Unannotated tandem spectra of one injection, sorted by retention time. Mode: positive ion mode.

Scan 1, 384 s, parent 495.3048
intense (> 40 %) | 495.3041,355.2146
moderate (10–40 %) | 356.2192
faint (≤ 10 %) | 493.4329,184.0540,493.2810,357.2309,493.3370,163.0494,373.2241

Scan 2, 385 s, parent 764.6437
intense (> 40 %) | 764.6429
moderate (10–40 %) | 500.3913,184.0525,163.9861,502.4055,625.5173,603.5349
faint (≤ 10 %) | 236.1326,501.3954,723.4969

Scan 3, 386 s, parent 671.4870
intense (> 40 %) | 671.4864
faint (≤ 10 %) | 375.2415,319.2130,376.2471,669.4655,301.2036,335.2485,668.4542,184.0513,320.2159

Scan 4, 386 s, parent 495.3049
intense (> 40 %) | 495.3040,355.2153
moderate (10–40 %) | 356.2170
faint (≤ 10 %) | 184.0523,493.3390,357.2251,236.1353,493.3873,181.0620

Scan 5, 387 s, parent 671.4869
intense (> 40 %) | 671.4865
faint (≤ 10 %) | 375.2419,319.2133,376.2451,301.2029,335.2477,320.2176,669.4659

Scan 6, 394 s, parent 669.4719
intense (> 40 %) | 669.4713
moderate (10–40 %) | 666.5026
faint (≤ 10 %) | 317.1979,667.5033,373.2271,375.2404,337.2621,318.2019,277.2018,613.4827

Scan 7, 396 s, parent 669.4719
intense (> 40 %) | 669.4713
moderate (10–40 %) | 317.1973
faint (≤ 10 %) | 667.4557,373.2275,666.5002,318.2015,375.2421,337.2640,374.2313,277.2028

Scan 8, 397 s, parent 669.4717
intense (> 40 %) | 669.4718
moderate (10–40 %) | 667.4555,317.1978
faint (≤ 10 %) | 373.2271,318.2010,374.2310,465.3534,337.2641,666.4948,375.2447

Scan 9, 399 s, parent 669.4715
intense (> 40 %) | 669.4711,667.4570
moderate (10–40 %) | 317.1984
faint (≤ 10 %) | 373.2265,375.2452,666.4878,337.2604,319.2079,335.2484,318.1992

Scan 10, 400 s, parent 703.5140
intense (> 40 %) | 703.5138
moderate (10–40 %) | 367.2361
faint (≤ 10 %) | 423.2661,701.5032,368.2379,337.2635,603.5336,561.4885,184.0544,700.4839

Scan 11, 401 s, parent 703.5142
intense (> 40 %) | 703.5139
moderate (10–40 %) | 276.2549
faint (≤ 10 %) | 367.2375,502.4597,277.2587,701.4988,423.2662,520.4712,259.2268,244.2119

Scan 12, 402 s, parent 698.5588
intense (> 40 %) | 276.2549
moderate (10–40 %) | 502.4586,531.4016,277.2573,520.4691,244.2120,259.2271,340.2736,337.2640,503.4613

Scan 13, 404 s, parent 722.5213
intense (> 40 %) | 722.5194,578.5231,719.5081
moderate (10–40 %) | 720.5103,720.5799,579.5238
faint (≤ 10 %) | 621.4834,599.5032,577.5159,622.4901

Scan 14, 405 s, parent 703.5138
intense (> 40 %) | 703.5127,701.4965
moderate (10–40 %) | 603.5313,262.2383,248.2205,700.4902,446.3413,276.2534
faint (≤ 10 %) | 561.4836,520.4698

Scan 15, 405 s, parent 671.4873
intense (> 40 %) | 671.4868
moderate (10–40 %) | 669.4670
faint (≤ 10 %) | 335.2077,668.4571,375.2394,391.2374,185.0795,313.2604,319.2081,317.1996

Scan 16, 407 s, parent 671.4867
intense (> 40 %) | 671.4869
moderate (10–40 %) | 669.4689
faint (≤ 10 %) | 335.2078,668.4672,391.2306,373.2317,317.2000,339.2784,313.2621,259.1924

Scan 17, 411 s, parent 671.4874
intense (> 40 %) | 671.4862
moderate (10–40 %) | 669.4708,335.2092
faint (≤ 10 %) | 561.3748,391.2367,336.2113,339.2770,562.3768,337.2637,559.3928

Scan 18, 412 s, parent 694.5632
intense (> 40 %) | 694.5641
moderate (10–40 %) | 460.3598,599.5011,691.5114,597.4861,236.1331,470.3450,692.5244,276.2546
faint (≤ 10 %) | 442.3465

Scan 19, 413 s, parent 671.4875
intense (> 40 %) | 671.4870
faint (≤ 10 %) | 669.4709,335.2101,507.4012,391.2392,313.2626,467.3648,229.1260,227.1124,543.3641

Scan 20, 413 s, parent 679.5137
intense (> 40 %) | 679.5139
faint (≤ 10 %) | 367.2380,423.2668,677.4681,677.4900,368.2428,446.3422,313.2632,676.5204,509.4032

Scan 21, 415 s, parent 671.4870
intense (> 40 %) | 671.4869
faint (≤ 10 %) | 335.2099,507.3996,391.2389,467.3697,313.2626,229.1270,336.2122,669.4738,208.1897

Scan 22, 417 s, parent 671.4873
intense (> 40 %) | 671.4871
faint (≤ 10 %) | 335.2083,391.2385,467.3687,669.4680,336.2135,337.2609,313.2633,229.1270,392.2442

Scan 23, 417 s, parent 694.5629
intense (> 40 %) | 694.5629,597.4872
moderate (10–40 %) | 460.3569,598.4908,599.4992,470.3447,461.3643,236.1307,691.5073
faint (≤ 10 %) | 337.2662

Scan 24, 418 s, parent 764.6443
intense (> 40 %) | 764.6436
moderate (10–40 %) | 500.3918,502.4072
faint (≤ 10 %) | 236.1328,163.9858,498.3763,501.3938,503.4086,761.6149,482.3806

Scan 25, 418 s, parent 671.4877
intense (> 40 %) | 671.4874
faint (≤ 10 %) | 335.2087,391.2382,669.4722,531.3618,336.2135,337.2640,557.3765,571.3940,467.3668

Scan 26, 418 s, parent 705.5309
intense (> 40 %) | 705.5297,702.5012
moderate (10–40 %) | 703.5110,446.3412,250.2375
faint (≤ 10 %) | 367.2368,236.1337,498.3781,504.4735,604.5367

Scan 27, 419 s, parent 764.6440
intense (> 40 %) | 764.6429
moderate (10–40 %) | 500.3913,502.4062
faint (≤ 10 %) | 236.1332,498.3754,163.9857,501.3945,503.4099,482.3801,603.5377

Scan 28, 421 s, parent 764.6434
intense (> 40 %) | 764.6429
moderate (10–40 %) | 502.4064,500.3904
faint (≤ 10 %) | 236.1331,498.3755,163.9862,501.3955,503.4095,761.6146,603.5341

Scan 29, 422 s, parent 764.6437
intense (> 40 %) | 764.6433
moderate (10–40 %) | 502.4068,500.3914
faint (≤ 10 %) | 498.3755,236.1327,163.9856,503.4111,501.3935,761.6142,603.5344

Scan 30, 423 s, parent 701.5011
intense (> 40 %) | 701.4981
moderate (10–40 %) | 603.5330,365.2211,604.5361
faint (≤ 10 %) | 699.4827,601.5130,265.2374,339.2789,366.2264,421.2472

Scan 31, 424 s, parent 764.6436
intense (> 40 %) | 764.6440
moderate (10–40 %) | 502.4073,500.3916
faint (≤ 10 %) | 498.3757,236.1332,163.9861,503.4109,501.3961,761.6135,603.5338

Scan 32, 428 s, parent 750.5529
intense (> 40 %) | 750.5524

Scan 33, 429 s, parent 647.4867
intense (> 40 %) | 647.4863
faint (≤ 10 %) | 335.2078,336.2099,313.2650,645.4708,391.2359,337.2655,645.5411,507.3591,533.3785

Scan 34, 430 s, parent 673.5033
intense (> 40 %) | 673.5023
faint (≤ 10 %) | 671.4883,335.2085,391.2373,545.3781,339.2798,670.4722,109.0720,336.2139,533.3816

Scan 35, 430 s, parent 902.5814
intense (> 40 %) | 599.5027,600.5063
moderate (10–40 %) | 601.5100
faint (≤ 10 %) | 220.0192,818.5402,263.2218,188.0723,305.9680,304.0665,819.5425

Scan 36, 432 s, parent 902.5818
intense (> 40 %) | 599.5024,600.5063
moderate (10–40 %) | 601.5089
faint (≤ 10 %) | 220.0205,818.5385,188.0715,304.0672,263.2233,305.9688,286.0545

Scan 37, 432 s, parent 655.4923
intense (> 40 %) | 655.4916
faint (≤ 10 %) | 319.2140,375.2426,337.2606,338.2659,376.2437,653.4760,652.5276,301.2002,599.4999

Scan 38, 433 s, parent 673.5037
intense (> 40 %) | 673.5022
faint (≤ 10 %) | 335.2089,671.4814,313.2622,365.2201,391.2362,335.2469,261.2054,337.2609,670.4746

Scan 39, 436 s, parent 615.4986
intense (> 40 %) | 615.4999
moderate (10–40 %) | 95.0547
faint (≤ 10 %) | 523.4461,597.4882,149.1083,137.1064,261.2069,175.1286,598.4860,107.0565

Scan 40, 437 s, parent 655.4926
intense (> 40 %) | 653.4764
moderate (10–40 %) | 655.4905
faint (≤ 10 %) | 373.2289,317.1966

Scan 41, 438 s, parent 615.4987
intense (> 40 %) | 615.4949
moderate (10–40 %) | 335.2456,299.2483,282.2703,283.2694,179.1219,336.2513,613.4514,147.0930,559.4724

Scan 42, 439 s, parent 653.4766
intense (> 40 %) | 653.4761
faint (≤ 10 %) | 317.1977,373.2261,318.2022,374.2304,337.2632,282.2674,651.5181,277.2029,335.2463

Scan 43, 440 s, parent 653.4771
intense (> 40 %) | 653.4760
moderate (10–40 %) | 317.1972
faint (≤ 10 %) | 373.2263,318.2019,337.2623,282.2647,374.2261,638.6154,300.2821,299.2950

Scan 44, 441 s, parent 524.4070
intense (> 40 %) | 406.3027
moderate (10–40 %) | 407.3062,424.3145
faint (≤ 10 %) | 408.3103,522.5947,174.0710,282.1704,200.0879,184.0517

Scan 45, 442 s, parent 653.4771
intense (> 40 %) | 653.4763
moderate (10–40 %) | 317.1979
faint (≤ 10 %) | 318.2001,373.2272,337.2632,282.2659,638.6101,310.2997,264.2548,650.5004

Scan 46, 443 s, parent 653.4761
intense (> 40 %) | 653.4758
moderate (10–40 %) | 317.1978
faint (≤ 10 %) | 373.2268,318.2019,282.2678,337.2660,310.2998,650.5021,281.2799,319.2064

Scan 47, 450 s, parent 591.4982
intense (> 40 %) | 313.2614,588.5500,261.2065,335.2488
moderate (10–40 %) | 95.0558,243.1946,314.2650,159.0934,163.1266,149.1089

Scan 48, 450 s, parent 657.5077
intense (> 40 %) | 657.5067
moderate (10–40 %) | 655.4885
faint (≤ 10 %) | 319.2122,313.2607,339.2784,654.4957,335.2468,375.2424,243.1974,573.4887

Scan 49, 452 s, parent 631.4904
intense (> 40 %) | 631.4912,629.4747
faint (≤ 10 %) | 375.2399,319.2133,313.2607,317.1934,335.2447

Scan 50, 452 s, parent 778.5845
intense (> 40 %) | 778.5838,184.0524
faint (≤ 10 %) | 185.0565

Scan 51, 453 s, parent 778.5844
intense (> 40 %) | 778.5843
moderate (10–40 %) | 184.0525
faint (≤ 10 %) | 185.0569

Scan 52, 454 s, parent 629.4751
intense (> 40 %) | 629.4745
faint (≤ 10 %) | 317.1979,373.2286,313.2580,335.2478,318.2013,277.2034,223.0454,355.0585,310.2972

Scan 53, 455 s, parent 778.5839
intense (> 40 %) | 184.0526,778.5834

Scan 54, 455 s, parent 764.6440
intense (> 40 %) | 764.6425
moderate (10–40 %) | 502.4059,761.6143,498.3743
faint (≤ 10 %) | 236.1325,503.4110,499.3801,500.3918,762.6187,576.5096

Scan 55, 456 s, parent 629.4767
intense (> 40 %) | 629.4747
moderate (10–40 %) | 317.1983
faint (≤ 10 %) | 373.2275,277.2034,318.1984,313.2649,339.2804,374.2279,299.2925,351.2486

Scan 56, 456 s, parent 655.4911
intense (> 40 %) | 655.4906
faint (≤ 10 %) | 317.1994,373.2263,277.2032,339.2806,319.2142,589.4830,375.2395,313.2633,351.2420

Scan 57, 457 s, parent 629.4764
intense (> 40 %) | 629.4754
faint (≤ 10 %) | 317.1980,373.2268,277.2023,318.2009,339.2762,313.2671,161.1075,627.5394,615.4936

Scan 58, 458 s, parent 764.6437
intense (> 40 %) | 764.6426
moderate (10–40 %) | 502.4083,498.3747,761.6161,236.1315
faint (≤ 10 %) | 499.3805,503.4103,500.3918,603.5350,163.9850

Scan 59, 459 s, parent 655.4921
intense (> 40 %) | 655.4908
moderate (10–40 %) | 317.1959
faint (≤ 10 %) | 277.2017,589.4837,313.2628,373.2276,351.2444,151.0892,590.4814,105.0409

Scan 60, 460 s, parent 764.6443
intense (> 40 %) | 764.6442
moderate (10–40 %) | 502.4075,498.3756,761.6155
faint (≤ 10 %) | 236.1342,499.3800,503.4088,500.3874,603.5355,163.9864

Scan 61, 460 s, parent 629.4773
intense (> 40 %) | 629.4747
moderate (10–40 %) | 317.1985
faint (≤ 10 %) | 373.2270,277.2028,318.2020,151.0863,123.0136,615.4969,627.5245,313.2663

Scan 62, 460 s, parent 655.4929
intense (> 40 %) | 655.4929
moderate (10–40 %) | 317.1987
faint (≤ 10 %) | 277.2007,373.2235,318.1988,313.2599,653.4765,339.2779,223.0766,351.2413

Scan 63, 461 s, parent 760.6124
intense (> 40 %) | 760.6133,498.3777,502.4097
moderate (10–40 %) | 575.5011,184.0528,236.1331,603.5381,601.5168,499.3772,480.3636

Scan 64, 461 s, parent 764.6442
intense (> 40 %) | 764.6432
moderate (10–40 %) | 502.4089,761.6177,236.1333,498.3771
faint (≤ 10 %) | 503.4138,499.3790,500.3934,163.9865,603.5352

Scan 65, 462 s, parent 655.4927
intense (> 40 %) | 655.4926
moderate (10–40 %) | 317.1972
faint (≤ 10 %) | 318.1985,373.2246,339.2796,653.4707,313.2647,277.2022,299.2967,121.0774

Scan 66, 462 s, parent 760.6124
intense (> 40 %) | 760.6129,498.3759,502.4083
moderate (10–40 %) | 184.0528,236.1330,575.5076,603.5364,499.3774,601.5182,576.5077

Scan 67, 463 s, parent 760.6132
intense (> 40 %) | 760.6119,498.3751,502.4075
moderate (10–40 %) | 184.0527,236.1326,575.5034,499.3779,603.5320,480.3652,500.3882

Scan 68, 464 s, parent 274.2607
intense (> 40 %) | 274.2610
moderate (10–40 %) | 256.2482,106.0562,88.0456
faint (≤ 10 %) | 254.2374,230.1160,257.2512,230.2304,212.2181,255.2348

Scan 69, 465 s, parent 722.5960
intense (> 40 %) | 722.5951
moderate (10–40 %) | 460.3592,623.5020,601.5208,625.5188,603.5355,604.5383,498.3766,236.1327,624.5051

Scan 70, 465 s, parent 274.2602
intense (> 40 %) | 274.2603
moderate (10–40 %) | 256.2493,88.0449,106.0572
faint (≤ 10 %) | 218.0867,100.0815,254.2333,230.2354,233.1198,230.1217

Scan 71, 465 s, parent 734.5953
intense (> 40 %) | 734.5933
moderate (10–40 %) | 472.3615,236.1357,498.3731,575.5005,644.4973
faint (≤ 10 %) | 474.3708,473.3649,731.5563,732.5695

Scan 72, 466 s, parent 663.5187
intense (> 40 %) | 663.5167
faint (≤ 10 %) | 660.5268,661.4954,351.2433,352.2503,407.2688,660.4498,163.0403,250.2358,622.0270

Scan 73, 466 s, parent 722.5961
intense (> 40 %) | 722.5958,460.3564
moderate (10–40 %) | 623.4995,625.5147,603.5341,601.5176,120.9391,604.5370,498.3742,236.1323

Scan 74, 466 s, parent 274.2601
intense (> 40 %) | 274.2603
moderate (10–40 %) | 256.2491,106.0577
faint (≤ 10 %) | 254.2320,230.2325,70.0313,100.0816,88.0457,230.1240,191.0669

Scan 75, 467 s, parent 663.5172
intense (> 40 %) | 663.5145
moderate (10–40 %) | 660.5213,351.2359,661.5275
faint (≤ 10 %) | 578.5127,495.2614,352.2433,407.2703,439.1954,309.1527

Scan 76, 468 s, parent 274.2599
intense (> 40 %) | 274.2593
moderate (10–40 %) | 256.2497,254.2334
faint (≤ 10 %) | 106.0601,88.0449,272.1322,102.0625,191.0674,257.2486,91.0268

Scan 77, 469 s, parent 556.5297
intense (> 40 %) | 264.2568,538.5197,282.2679
moderate (10–40 %) | 252.2527,300.2741,539.5193,133.0600,195.0816,318.2958,283.2649

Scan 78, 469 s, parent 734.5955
intense (> 40 %) | 734.5958
moderate (10–40 %) | 472.3597,575.4986,498.3716,474.3717,731.5614
faint (≤ 10 %) | 644.4917,236.1354,732.5724,576.5079

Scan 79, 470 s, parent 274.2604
intense (> 40 %) | 274.2603
moderate (10–40 %) | 256.2473
faint (≤ 10 %) | 106.0584,88.0455,102.0643,100.0832,205.0844,257.2529,272.2417,84.0126

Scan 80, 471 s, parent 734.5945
intense (> 40 %) | 734.5964
moderate (10–40 %) | 472.3597,498.3759,575.5024,731.5698,644.4907,236.1298
faint (≤ 10 %) | 474.3734,732.5735,473.3623

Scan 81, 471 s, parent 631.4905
intense (> 40 %) | 631.4919
moderate (10–40 %) | 629.5588
faint (≤ 10 %) | 175.0119,629.4384,319.2119,628.7648,629.0881,629.4885,133.9935,176.0461

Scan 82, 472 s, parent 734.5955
intense (> 40 %) | 734.5952
moderate (10–40 %) | 472.3599,731.5657,498.3728,236.1315,575.5029,644.4928,473.3642
faint (≤ 10 %) | 499.3775,454.3428

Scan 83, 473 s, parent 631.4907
intense (> 40 %) | 631.4926
moderate (10–40 %) | 629.5628
faint (≤ 10 %) | 629.3794,629.4936,195.0786,319.2156,313.2660,628.7549,629.4195,585.5258

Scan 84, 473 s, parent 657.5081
intense (> 40 %) | 657.5067
faint (≤ 10 %) | 319.2148,655.5637,655.4830,375.2407,655.3495,365.0960,654.4329,181.0645,237.0973

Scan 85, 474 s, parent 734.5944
intense (> 40 %) | 734.5947
moderate (10–40 %) | 472.3587,498.3796,644.4962,731.5627,575.5044,236.1335,474.3757
faint (≤ 10 %) | 732.5829,454.3442

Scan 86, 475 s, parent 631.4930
intense (> 40 %) | 631.4918
moderate (10–40 %) | 629.5544,319.2141,530.3730,375.2382,629.4755
faint (≤ 10 %) | 474.3084,628.7571,223.0482,267.1008

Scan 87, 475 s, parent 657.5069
intense (> 40 %) | 657.5078
moderate (10–40 %) | 319.2121,655.4980
faint (≤ 10 %) | 655.6188,375.2408,341.2902,325.2175,161.9931,655.3741,195.0808

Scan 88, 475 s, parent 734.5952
intense (> 40 %) | 734.5956
moderate (10–40 %) | 472.3556,498.3758,236.1324,644.4951,731.5638,473.3658,575.5024
faint (≤ 10 %) | 732.5781,474.3723

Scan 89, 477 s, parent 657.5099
intense (> 40 %) | 657.5062
moderate (10–40 %) | 319.2139,655.5715
faint (≤ 10 %) | 655.4988,375.2434,115.0474,137.0719,365.0958,317.1939,655.3660

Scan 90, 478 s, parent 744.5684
intense (> 40 %) | 603.5354,657.5065,604.5394,744.5762
moderate (10–40 %) | 658.5127,463.2138,265.2398,461.1990,601.5189,670.5431

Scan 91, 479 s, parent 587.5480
intense (> 40 %) | 587.5469
faint (≤ 10 %) | 585.4447,176.0466,365.0967,585.3002,237.0964,153.0381,175.0108,191.0099,437.1876

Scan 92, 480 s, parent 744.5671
intense (> 40 %) | 603.5349,657.5091,744.5756,604.5373,658.5121
moderate (10–40 %) | 463.2103,741.4469,461.2024,601.5257,265.2384

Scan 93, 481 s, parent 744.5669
intense (> 40 %) | 603.5367,657.5067,604.5432,744.5745
moderate (10–40 %) | 658.5131,463.2159,461.1989,605.5401,742.4539,601.5233

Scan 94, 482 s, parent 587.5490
intense (> 40 %) | 587.5477
faint (≤ 10 %) | 585.4493,181.0610,585.2859,175.0098,585.5217,123.0149,365.0938,584.4152,200.9536

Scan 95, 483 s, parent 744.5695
intense (> 40 %) | 603.5366,657.5106,604.5381,744.5784,658.5142
moderate (10–40 %) | 463.2151,741.4484,265.2363,461.1964,670.5448

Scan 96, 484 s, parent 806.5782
intense (> 40 %) | 146.9576,623.4996,747.4940,621.4855,804.5529
moderate (10–40 %) | 745.4788,748.5014,624.5045,601.5196,622.4886

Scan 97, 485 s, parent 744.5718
intense (> 40 %) | 657.5078,603.5320,744.5768,658.5114
moderate (10–40 %) | 604.5350,463.2146,461.1946,741.4464,670.5359,265.2372

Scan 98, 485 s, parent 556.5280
intense (> 40 %) | 538.5187,284.2834
moderate (10–40 %) | 282.2633,266.2688,254.2323,237.0887,539.5350,553.3740,493.2755,254.2687

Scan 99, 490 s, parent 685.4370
intense (> 40 %) | 685.4380
moderate (10–40 %) | 682.5626,683.5599,446.3441
faint (≤ 10 %) | 614.4800,236.1324,683.6324,310.3010,472.3665,683.3762

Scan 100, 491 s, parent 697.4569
intense (> 40 %) | 639.4953
moderate (10–40 %) | 597.4813,640.5020,460.3606,575.4988,80.9160,461.3603,82.9124,598.5049,695.4546

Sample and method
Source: Amanita protecta
Mass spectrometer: impact HD
Study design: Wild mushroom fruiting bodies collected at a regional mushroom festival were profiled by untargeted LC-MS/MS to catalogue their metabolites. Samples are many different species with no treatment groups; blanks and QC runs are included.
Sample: setting: wild collected, mushroom festival, rural; material: mushroom fruiting body tissue; extract: methanol
Dataset: Mount Pisgah Mushrooms 2019 Samples
Accession: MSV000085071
